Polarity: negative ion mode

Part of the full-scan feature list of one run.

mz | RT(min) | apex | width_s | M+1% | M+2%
162.894 | 1.27 | 9.1e0 | 4 | - | -
535.050 | 1.27 | 6.5e0 | 4 | - | -
163.057 | 1.28 | 1.5e1 | 4 | - | -
259.019 | 1.29 | 1.3e1 | 2 | - | -
127.051 | 1.29 | 8.1e0 | 6 | - | -
346.057 | 1.29 | 3.2e1 | 3 | - | -
102.950 | 1.29 | 1.4e1 | 6 | - | -
101.024 | 1.29 | 6.9e0 | 6 | - | -
145.061 | 1.30 | 1.2e1 | 12 | - | -
134.875 | 1.30 | 5.1e0 | 4 | - | -
122.896 | 1.30 | 4.1e0 | 3 | - | -
186.859 | 1.32 | 7.8e0 | 7 | - | -
323.025 | 1.32 | 6.3e0 | 4 | - | -
144.965 | 1.33 | 1.1e1 | 4 | - | -
103.918 | 1.33 | 9.1e0 | 3 | - | -
183.009 | 1.34 | 1.7e1 | 5 | - | -
168.894 | 1.37 | 4.1e0 | 5 | - | -
329.066 | 1.37 | 4.1e0 | 3 | - | -
115.917 | 1.37 | 3.0e0 | 6 | - | -
167.022 | 1.38 | 2.3e1 | 6 | - | -
183.018 | 1.38 | 1.4e1 | 8 | - | -
210.953 | 1.38 | 7.1e0 | 5 | - | -
229.029 | 1.38 | 6.1e0 | 8 | - | -
466.052 | 1.39 | 1.4e1 | 7 | - | -
185.058 | 1.40 | 1.0e1 | 3 | - | -
743.013 | 1.40 | 4.5e0 | 4 | - | -
405.990 | 1.41 | 7.1e0 | 3 | - | -
345.034 | 1.42 | 1.9e1 | 4 | - | -
146.050 | 1.42 | 1.4e1 | 5 | - | -
670.080 | 1.42 | 1.3e1 | 3 | - | -
160.010 | 1.43 | 3.0e1 | 5 | - | -
355.991 | 1.43 | 1.0e1 | 3 | - | -
116.932 | 1.43 | 9.3e0 | 4 | - | -
127.053 | 1.43 | 9.0e0 | 5 | - | -
390.977 | 1.44 | 6.1e0 | 5 | - | -
236.063 | 1.44 | 4.1e0 | 5 | - | -
102.054 | 1.44 | 3.0e0 | 6 | - | -
135.056 | 1.45 | 1.4e1 | 7 | - | -
704.020 | 1.45 | 1.4e1 | 3 | - | -
197.058 | 1.45 | 1.2e1 | 5 | - | -
211.088 | 1.45 | 1.0e1 | 3 | - | -
166.095 | 1.45 | 8.1e0 | 4 | - | -
354.067 | 1.46 | 2.8e1 | 5 | - | -
404.042 | 1.46 | 2.4e1 | 3 | - | -
230.953 | 1.46 | 2.4e1 | 9 | - | -
664.078 | 1.46 | 1.7e1 | 5 | - | -
116.927 | 1.46 | 1.4e1 | 4 | - | -
510.876 | 1.46 | 8.1e0 | 4 | - | -
675.061 | 1.46 | 6.1e0 | 6 | - | -
535.007 | 1.46 | 5.1e0 | 5 | - | -
315.000 | 1.48 | 3.6e1 | 6 | - | -
764.030 | 1.48 | 1.8e1 | 5 | - | -
970.190 | 1.48 | 1.3e1 | 4 | - | -
803.004 | 1.48 | 1.3e1 | 5 | - | -
788.026 | 1.48 | 6.1e0 | 4 | - | -
158.895 | 1.48 | 4.1e0 | 5 | - | -
430.952 | 1.51 | 1.1e1 | 4 | - | -
388.036 | 1.51 | 8.2e0 | 4 | - | -
689.071 | 1.51 | 1.9e1 | 6 | - | -
183.014 | 1.51 | 1.5e1 | 6 | - | -
452.035 | 1.51 | 1.4e1 | 8 | - | -
459.969 | 1.51 | 1.2e1 | 7 | - | -
608.854 | 1.52 | 5.7e0 | 4 | - | -
399.997 | 1.53 | 3.3e1 | 10 | - | -
1421.139 | 1.53 | 1.3e1 | 3 | - | -
818.990 | 1.53 | 9.1e0 | 4 | - | -
691.012 | 1.54 | 2.9e1 | 4 | - | -
330.985 | 1.54 | 2.4e1 | 3 | - | -
452.949 | 1.54 | 2.4e1 | 4 | - | -
427.989 | 1.54 | 1.7e1 | 5 | - | -
363.021 | 1.54 | 1.5e1 | 4 | - | -
186.857 | 1.54 | 8.1e0 | 4 | - | -
493.946 | 1.55 | 2.0e1 | 13 | - | -
179.997 | 1.55 | 1.5e1 | 3 | - | -
823.005 | 1.55 | 6.1e0 | 3 | - | -
357.513 | 1.56 | 2.1e1 | 4 | - | -
778.990 | 1.56 | 1.4e1 | 9 | - | -
766.993 | 1.56 | 9.1e0 | 4 | - | -
891.184 | 1.57 | 1.8e1 | 4 | - | -
1152.018 | 1.57 | 1.5e1 | 7 | - | -
872.934 | 1.57 | 1.0e1 | 3 | - | -
744.039 | 1.57 | 9.1e0 | 3 | - | -
455.988 | 1.58 | 1.8e1 | 4 | - | -
475.936 | 1.59 | 1.1e1 | 4 | - | -
1525.977 | 1.59 | 9.1e0 | 3 | - | -
101.027 | 1.59 | 8.1e0 | 4 | - | -
291.982 | 1.59 | 7.5e0 | 4 | - | -
361.714 | 1.59 | 7.1e0 | 4 | - | -
773.980 | 1.60 | 3.4e1 | 12 | - | -
137.008 | 1.61 | 3.5e1 | 3 | - | -
870.932 | 1.61 | 2.7e1 | 6 | - | -
180.001 | 1.61 | 2.4e1 | 3 | - | -
1138.015 | 1.61 | 1.8e1 | 8 | - | -
850.936 | 1.61 | 1.6e1 | 6 | - | -
209.899 | 1.61 | 1.5e1 | 4 | - | -
459.946 | 1.61 | 1.0e1 | 4 | - | -
774.975 | 1.62 | 3.4e1 | 6 | - | -
455.996 | 1.62 | 2.2e1 | 6 | - | -
661.056 | 1.62 | 2.2e1 | 7 | - | -
1151.991 | 1.62 | 1.7e1 | 6 | - | -
1116.035 | 1.62 | 2.2e1 | 5 | - | -
851.928 | 1.63 | 1.4e1 | 7 | - | -
1076.122 | 1.63 | 1.3e1 | 3 | - | -
278.072 | 1.64 | 3.1e1 | 8 | - | -
359.230 | 1.64 | 2.3e1 | 7 | - | -
1093.119 | 1.64 | 1.4e1 | 3 | - | -
546.863 | 1.64 | 1.3e1 | 4 | - | -
517.943 | 1.64 | 1.2e1 | 7 | - | -
1166.973 | 1.64 | 1.0e1 | 3 | - | -
372.051 | 1.64 | 9.7e0 | 4 | - | -
920.854 | 1.64 | 9.6e0 | 5 | - | -
427.984 | 1.66 | 1.5e1 | 4 | - | -
101.020 | 1.66 | 1.4e1 | 7 | - | -
852.914 | 1.66 | 1.4e1 | 4 | - | -
920.887 | 1.66 | 1.3e1 | 5 | - | -
766.971 | 1.66 | 1.3e1 | 3 | - | -
360.694 | 1.66 | 1.1e1 | 4 | - | -
168.893 | 1.67 | 2.4e1 | 5 | - | -
778.964 | 1.67 | 1.6e1 | 6 | - | -
145.051 | 1.67 | 1.6e1 | 10 | - | -
164.970 | 1.67 | 9.1e0 | 4 | - | -
807.913 | 1.67 | 2.1e1 | 6 | - | -
1226.981 | 1.67 | 1.4e1 | 2 | - | -
483.905 | 1.67 | 1.4e1 | 4 | - | -
609.897 | 1.67 | 1.3e1 | 4 | - | -
1159.102 | 1.67 | 1.2e1 | 3 | - | -
246.851 | 1.67 | 9.1e0 | 6 | - | -
1489.065 | 1.67 | 7.1e0 | 6 | - | -
241.005 | 1.68 | 3.6e1 | 4 | - | -
606.866 | 1.68 | 2.6e1 | 5 | - | -
509.906 | 1.68 | 1.3e1 | 4 | - | -
811.971 | 1.68 | 1.3e1 | 5 | - | -
128.931 | 1.68 | 1.2e1 | 7 | - | -
1152.019 | 1.68 | 1.1e1 | 5 | - | -
1152.995 | 1.68 | 9.1e0 | 4 | - | -
848.985 | 1.68 | 4.1e0 | 4 | - | -
765.976 | 1.69 | 2.8e1 | 12 | - | -
797.022 | 1.69 | 2.5e1 | 6 | - | -
359.224 | 1.69 | 2.3e1 | 9 | - | -
116.924 | 1.69 | 1.0e1 | 3 | - | -
892.184 | 1.69 | 1.0e1 | 3 | - | -
1490.045 | 1.69 | 7.1e0 | 4 | - | -
453.943 | 1.69 | 6.1e0 | 6 | - | -
152.898 | 1.70 | 2.9e1 | 9 | - | -
638.124 | 1.70 | 1.4e1 | 3 | - | -
184.869 | 1.70 | 1.1e1 | 3 | - | -
119.033 | 1.71 | 5.1e0 | 5 | - | -
359.775 | 1.72 | 1.5e1 | 6 | - | -
511.989 | 1.72 | 1.3e1 | 5 | - | -
210.901 | 1.72 | 1.0e1 | 5 | - | -
292.975 | 1.72 | 8.1e0 | 5 | - | -
196.897 | 1.72 | 5.1e0 | 5 | - | -
195.973 | 1.73 | 3.0e1 | 2 | - | -
692.007 | 1.73 | 2.9e1 | 3 | - | -
128.035 | 1.73 | 2.4e1 | 8 | - | -
330.980 | 1.73 | 2.2e1 | 3 | - | -
359.612 | 1.73 | 9.2e0 | 4 | - | -
430.940 | 1.73 | 7.6e0 | 7 | - | -
452.951 | 1.73 | 1.9e1 | 3 | - | -
540.895 | 1.76 | 9.1e0 | 2 | - | -
178.846 | 1.77 | 5.1e0 | 4 | - | -
565.053 | 1.78 | 1.6e1 | 3 | - | -
134.989 | 1.79 | 6.1e0 | 5 | - | -
145.057 | 1.79 | 4.1e0 | 4 | - | -
183.016 | 1.81 | 1.9e1 | 7 | - | -
146.895 | 1.81 | 3.0e0 | 5 | - | -
543.750 | 1.82 | 3.0e0 | 3 | - | -
312.112 | 1.83 | 3.6e1 | 3 | - | -
312.105 | 1.84 | 3.4e1 | 4 | - | -
1207.345 | 1.84 | 9.1e0 | 5 | - | -
629.221 | 1.84 | 6.1e0 | 2 | - | -
132.872 | 1.84 | 4.1e0 | 4 | - | -
400.077 | 1.84 | 3.0e0 | 3 | - | -
116.925 | 1.85 | 1.2e1 | 7 | - | -
111.010 | 1.85 | 4.1e0 | 3 | - | -
146.895 | 1.85 | 3.0e0 | 5 | - | -
116.929 | 1.86 | 1.4e1 | 12 | - | -
1177.319 | 1.86 | 5.3e0 | 4 | - | -
309.111 | 1.87 | 2.1e1 | 4 | - | -
383.117 | 1.87 | 7.1e0 | 6 | - | -
128.037 | 1.89 | 5.1e0 | 4 | - | -
706.079 | 1.89 | 3.0e0 | 4 | - | -
1339.396 | 1.89 | 3.2e1 | 3 | - | -
183.021 | 1.89 | 1.3e1 | 3 | - | -
669.684 | 1.90 | 1.5e1 | 4 | - | -
649.088 | 1.90 | 1.1e1 | 4 | - | -
702.991 | 1.90 | 3.2e0 | 5 | - | -
1339.424 | 1.91 | 3.1e1 | 3 | - | -
326.109 | 1.93 | 3.0e1 | 3 | - | -
1242.395 | 1.94 | 1.4e1 | 3 | - | -
100.944 | 1.94 | 7.1e0 | 4 | - | -
629.167 | 1.94 | 5.1e0 | 5 | - | -
912.246 | 1.95 | 1.9e1 | 4 | - | -
118.991 | 1.95 | 5.1e0 | 5 | - | -
103.922 | 1.96 | 1.2e1 | 4 | - | -
161.045 | 1.97 | 1.7e1 | 5 | - | -
128.034 | 1.98 | 2.3e1 | 4 | - | -
1007.299 | 2.00 | 1.2e1 | 9 | - | -
1547.495 | 2.00 | 1.1e1 | 4 | - | -
1548.435 | 2.00 | 1.0e1 | 3 | - | -
